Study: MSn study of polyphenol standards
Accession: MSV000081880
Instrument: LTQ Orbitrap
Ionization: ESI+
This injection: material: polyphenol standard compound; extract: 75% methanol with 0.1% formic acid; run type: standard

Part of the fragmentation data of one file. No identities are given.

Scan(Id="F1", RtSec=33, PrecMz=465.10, m_z=[319.045, 329.243, 396.219, 396.923, 397.231, 405.225, 433.366, 447.117, 448.118], intensity=[999, 149, 47, 58, 311, 84, 64, 156, 40])

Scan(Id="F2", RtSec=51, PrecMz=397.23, m_z=[199.061, 255.311, 261.072, 270.979, 328.230, 328.916, 329.244], intensity=[41, 42, 53, 213, 118, 54, 999])

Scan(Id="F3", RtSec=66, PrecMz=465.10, m_z=[319.045, 329.243, 396.924, 397.047, 397.231, 405.226, 405.261, 433.366, 447.118, 448.118], intensity=[999, 158, 97, 43, 310, 105, 46, 80, 163, 47])

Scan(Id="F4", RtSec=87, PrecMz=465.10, m_z=[319.045, 329.243, 396.219, 396.924, 397.231, 405.190, 405.225, 433.365, 447.117, 448.118], intensity=[999, 142, 49, 82, 300, 49, 111, 77, 165, 46])

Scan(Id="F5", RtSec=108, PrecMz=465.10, m_z=[319.045, 329.243, 396.924, 397.231, 405.189, 405.226, 418.890, 433.366, 447.117, 448.119], intensity=[999, 143, 76, 294, 44, 111, 41, 73, 162, 46])

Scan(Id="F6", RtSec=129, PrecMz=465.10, m_z=[270.978, 319.045, 329.243, 396.924, 397.231, 405.226, 407.204, 433.366, 447.118, 448.119], intensity=[44, 999, 127, 69, 260, 108, 44, 85, 125, 42])

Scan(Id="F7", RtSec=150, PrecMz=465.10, m_z=[319.045, 329.243, 396.924, 397.231, 405.189, 405.225, 405.262, 433.366, 447.118], intensity=[999, 118, 67, 247, 42, 101, 40, 84, 125])

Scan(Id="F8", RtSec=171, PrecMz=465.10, m_z=[319.045, 329.243, 396.218, 396.924, 397.231, 405.189, 405.226, 405.263, 433.366, 447.117], intensity=[999, 121, 43, 84, 268, 42, 118, 47, 91, 126])

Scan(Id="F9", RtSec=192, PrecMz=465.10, m_z=[319.045, 329.243, 396.924, 397.231, 405.226, 405.261, 407.205, 418.889, 433.366, 447.117], intensity=[999, 127, 79, 269, 116, 52, 41, 48, 87, 111])

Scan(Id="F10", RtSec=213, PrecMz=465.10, m_z=[270.979, 319.045, 329.243, 396.923, 397.231, 405.225, 405.262, 418.889, 433.366, 447.117], intensity=[49, 999, 125, 82, 255, 110, 43, 44, 91, 108])

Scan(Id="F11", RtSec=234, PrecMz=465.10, m_z=[319.045, 329.243, 396.924, 397.231, 405.188, 405.225, 433.366, 447.117], intensity=[999, 122, 78, 267, 40, 110, 80, 103])

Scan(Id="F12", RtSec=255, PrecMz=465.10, m_z=[319.045, 329.243, 396.219, 396.924, 397.231, 405.187, 405.225, 405.262, 433.365, 447.116], intensity=[999, 121, 43, 81, 258, 42, 102, 52, 91, 94])

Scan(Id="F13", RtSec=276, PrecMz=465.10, m_z=[319.045, 329.243, 396.923, 397.231, 405.189, 405.226, 405.263, 407.204, 433.366, 447.117], intensity=[999, 112, 87, 265, 47, 111, 43, 44, 80, 103])

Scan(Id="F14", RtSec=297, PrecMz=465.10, m_z=[319.045, 329.243, 396.924, 397.231, 405.225, 405.261, 433.366, 447.117], intensity=[999, 113, 83, 249, 108, 42, 95, 96])

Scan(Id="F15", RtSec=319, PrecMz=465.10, m_z=[319.045, 329.243, 396.924, 397.231, 405.189, 405.225, 405.262, 407.203, 433.366, 447.117], intensity=[999, 127, 76, 247, 47, 117, 45, 40, 93, 100])

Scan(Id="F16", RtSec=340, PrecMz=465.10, m_z=[270.978, 319.045, 329.243, 396.923, 397.231, 405.190, 405.226, 405.262, 433.366, 447.117], intensity=[42, 999, 122, 88, 257, 42, 111, 47, 79, 108])

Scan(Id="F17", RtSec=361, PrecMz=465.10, m_z=[293.136, 319.045, 329.243, 396.924, 397.231, 405.225, 407.206, 418.889, 433.365, 447.116], intensity=[40, 999, 125, 76, 267, 108, 43, 40, 77, 102])

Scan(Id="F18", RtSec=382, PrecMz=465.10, m_z=[319.045, 329.243, 396.923, 397.231, 405.189, 405.225, 405.262, 418.889, 433.366, 447.117], intensity=[999, 141, 76, 261, 45, 115, 49, 47, 82, 101])

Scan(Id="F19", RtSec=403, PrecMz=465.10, m_z=[270.978, 319.045, 329.243, 396.924, 397.231, 405.190, 405.226, 433.367, 447.118, 447.273], intensity=[43, 999, 147, 78, 278, 46, 109, 89, 108, 43])

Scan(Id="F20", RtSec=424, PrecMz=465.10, m_z=[319.045, 329.243, 396.220, 396.923, 397.231, 405.190, 405.225, 407.242, 433.365, 447.118], intensity=[999, 126, 40, 81, 259, 48, 116, 40, 86, 94])

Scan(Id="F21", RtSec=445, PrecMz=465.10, m_z=[319.045, 329.243, 396.923, 397.231, 405.225, 405.262, 418.890, 433.366, 447.117], intensity=[999, 117, 68, 254, 112, 45, 41, 93, 95])

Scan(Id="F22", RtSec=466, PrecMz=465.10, m_z=[270.978, 319.045, 329.243, 396.924, 397.231, 405.225, 405.262, 407.205, 433.367, 447.117], intensity=[41, 999, 123, 80, 256, 108, 49, 47, 99, 97])

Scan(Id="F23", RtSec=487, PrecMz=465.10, m_z=[270.978, 319.045, 329.243, 396.923, 397.231, 405.189, 405.225, 418.889, 433.366, 447.117], intensity=[43, 999, 143, 75, 266, 45, 112, 48, 88, 100])

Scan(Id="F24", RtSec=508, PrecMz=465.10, m_z=[270.978, 319.045, 329.243, 396.924, 397.231, 405.226, 407.204, 433.366, 447.117], intensity=[45, 999, 122, 87, 265, 116, 44, 86, 108])

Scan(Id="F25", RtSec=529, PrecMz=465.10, m_z=[270.978, 293.136, 319.045, 329.243, 396.923, 397.231, 405.189, 405.225, 433.366, 447.117], intensity=[45, 48, 999, 133, 78, 274, 48, 111, 98, 88])

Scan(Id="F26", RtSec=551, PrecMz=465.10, m_z=[319.045, 329.243, 396.219, 396.923, 397.231, 405.225, 405.261, 418.889, 433.366, 447.117], intensity=[999, 137, 54, 77, 257, 114, 47, 44, 90, 95])

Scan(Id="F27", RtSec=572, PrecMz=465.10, m_z=[270.978, 319.045, 329.243, 396.923, 397.231, 405.225, 407.205, 418.890, 433.366, 447.117], intensity=[42, 999, 129, 66, 250, 101, 42, 42, 78, 106])

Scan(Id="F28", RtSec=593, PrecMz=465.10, m_z=[319.045, 329.243, 396.218, 396.923, 397.231, 405.224, 405.261, 407.204, 433.365, 447.116], intensity=[999, 147, 45, 77, 293, 116, 47, 49, 88, 109])

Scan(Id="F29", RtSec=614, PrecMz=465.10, m_z=[293.136, 319.045, 329.243, 396.923, 397.231, 405.190, 405.225, 405.261, 433.365, 447.117], intensity=[42, 999, 134, 71, 273, 45, 131, 42, 71, 91])

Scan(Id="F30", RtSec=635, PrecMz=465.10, m_z=[319.045, 329.243, 396.219, 396.923, 397.231, 405.189, 405.225, 405.263, 433.366, 447.117], intensity=[999, 124, 48, 82, 270, 46, 108, 42, 75, 96])

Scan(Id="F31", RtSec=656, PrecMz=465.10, m_z=[270.978, 293.136, 319.045, 329.243, 396.923, 397.231, 405.225, 405.261, 433.366, 447.116], intensity=[47, 46, 999, 146, 75, 275, 100, 45, 76, 88])

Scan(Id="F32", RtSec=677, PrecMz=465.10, m_z=[319.045, 329.243, 396.923, 397.231, 405.225, 405.261, 433.365, 447.117, 461.561], intensity=[999, 144, 77, 277, 116, 44, 66, 93, 46])

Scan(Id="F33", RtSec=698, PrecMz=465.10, m_z=[319.045, 329.243, 396.923, 397.230, 405.225, 418.889, 433.366, 447.116], intensity=[999, 138, 68, 286, 98, 44, 70, 99])

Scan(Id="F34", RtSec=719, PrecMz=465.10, m_z=[319.045, 329.242, 396.923, 397.230, 405.189, 405.225, 433.366, 447.115], intensity=[999, 132, 73, 295, 45, 112, 72, 96])

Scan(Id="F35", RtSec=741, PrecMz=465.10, m_z=[319.045, 329.242, 396.923, 397.230, 405.225, 405.261, 418.889, 433.365, 447.116], intensity=[999, 127, 72, 290, 110, 44, 43, 63, 89])

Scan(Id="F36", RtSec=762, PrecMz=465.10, m_z=[319.045, 329.243, 396.923, 397.231, 405.188, 405.225, 405.260, 433.365, 447.118], intensity=[999, 144, 79, 277, 42, 110, 48, 59, 120])

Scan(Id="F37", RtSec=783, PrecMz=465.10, m_z=[270.978, 319.045, 329.243, 396.923, 397.230, 405.225, 405.262, 433.365, 447.117], intensity=[43, 999, 131, 81, 286, 108, 41, 63, 97])

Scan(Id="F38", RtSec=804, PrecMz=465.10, m_z=[270.978, 319.045, 329.243, 396.923, 397.231, 405.225, 405.262, 407.204, 433.365, 447.116], intensity=[48, 999, 149, 68, 264, 109, 43, 45, 61, 101])

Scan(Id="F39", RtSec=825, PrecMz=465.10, m_z=[319.045, 329.243, 396.923, 397.230, 405.225, 433.365, 447.116], intensity=[999, 132, 72, 257, 104, 62, 112])

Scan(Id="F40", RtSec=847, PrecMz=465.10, m_z=[319.045, 329.243, 396.923, 397.230, 405.188, 405.224, 405.262, 418.889, 433.365, 447.116], intensity=[999, 137, 75, 313, 46, 118, 44, 42, 66, 110])

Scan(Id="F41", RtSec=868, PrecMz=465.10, m_z=[270.978, 319.045, 329.243, 396.923, 397.231, 405.188, 405.225, 405.262, 433.365, 447.116], intensity=[41, 999, 132, 79, 280, 55, 106, 42, 55, 106])

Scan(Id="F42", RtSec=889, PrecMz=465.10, m_z=[270.978, 319.045, 329.243, 396.923, 397.230, 405.225, 407.204, 407.241, 433.365, 447.116], intensity=[42, 999, 130, 67, 273, 109, 42, 41, 54, 95])
